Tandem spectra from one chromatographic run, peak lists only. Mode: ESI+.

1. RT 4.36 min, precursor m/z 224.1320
58.0663: 14; 60.0819: 7; 79.0555: 21; 91.0556: 16; 93.0714: 67; 95.0506: 6; 119.0510: 7; 121.0667: 19; 165.0572: 36; 224.1315: 100

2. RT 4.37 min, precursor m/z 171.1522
55.0554: 36; 72.0456: 100; 83.0869: 36; 89.0723: 96; 89.9413: 15; 111.0823: 11; 125.0982: 10; 130.9683: 9; 148.9796: 12; 171.1519: 91

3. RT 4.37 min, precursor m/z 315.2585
69.0711: 32; 81.0710: 34; 93.0716: 29; 97.0664: 15; 97.1027: 16; 121.1031: 69; 133.0670: 28; 139.1140: 60; 203.1309: 100; 259.1927: 39

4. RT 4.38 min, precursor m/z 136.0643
91.0557: 21; 94.0414: 3; 94.0666: 2; 118.0671: 14; 119.0373: 4; 119.0511: 2; 136.0640: 100

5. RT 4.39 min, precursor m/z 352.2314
124.0777: 42; 136.0779: 34; 138.0935: 39; 152.0729: 16; 164.0732: 100; 166.0889: 18; 182.0840: 37; 184.0994: 14; 289.1601: 14; 307.1694: 23

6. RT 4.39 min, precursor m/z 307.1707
124.0777: 30; 126.0932: 6; 136.0779: 51; 138.0935: 41; 152.0732: 15; 164.0731: 100; 166.0890: 11; 182.0840: 27; 184.0996: 10; 289.1586: 7

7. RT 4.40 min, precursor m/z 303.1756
96.0822: 7; 120.0826: 8; 121.0904: 6; 124.0777: 29; 138.0934: 11; 180.1047: 100; 303.1753: 7

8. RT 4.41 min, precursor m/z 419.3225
57.0710: 44; 71.0867: 100; 85.1025: 47; 127.1501: 4; 149.0258: 77; 167.0360: 4

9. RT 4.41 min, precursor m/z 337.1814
124.0776: 16; 136.0779: 56; 164.0732: 100; 182.0841: 70

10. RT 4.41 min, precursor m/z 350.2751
58.0662: 38; 82.9493: 5; 91.0556: 100; 123.0820: 6; 146.0108: 5; 258.2125: 10; 274.7561: 5; 346.0059: 5; 350.2737: 92

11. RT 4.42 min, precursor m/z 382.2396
91.0723: 3; 124.0778: 8; 136.0778: 38; 164.0732: 100; 182.0840: 97

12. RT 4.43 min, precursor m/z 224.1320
58.0663: 16; 60.0818: 9; 79.0554: 23; 91.0556: 21; 93.0713: 70; 95.0506: 6; 119.0511: 8; 121.0668: 24; 165.0573: 36; 224.1315: 100

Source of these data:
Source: Mus musculus
Acquired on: Q Exactive
Dataset: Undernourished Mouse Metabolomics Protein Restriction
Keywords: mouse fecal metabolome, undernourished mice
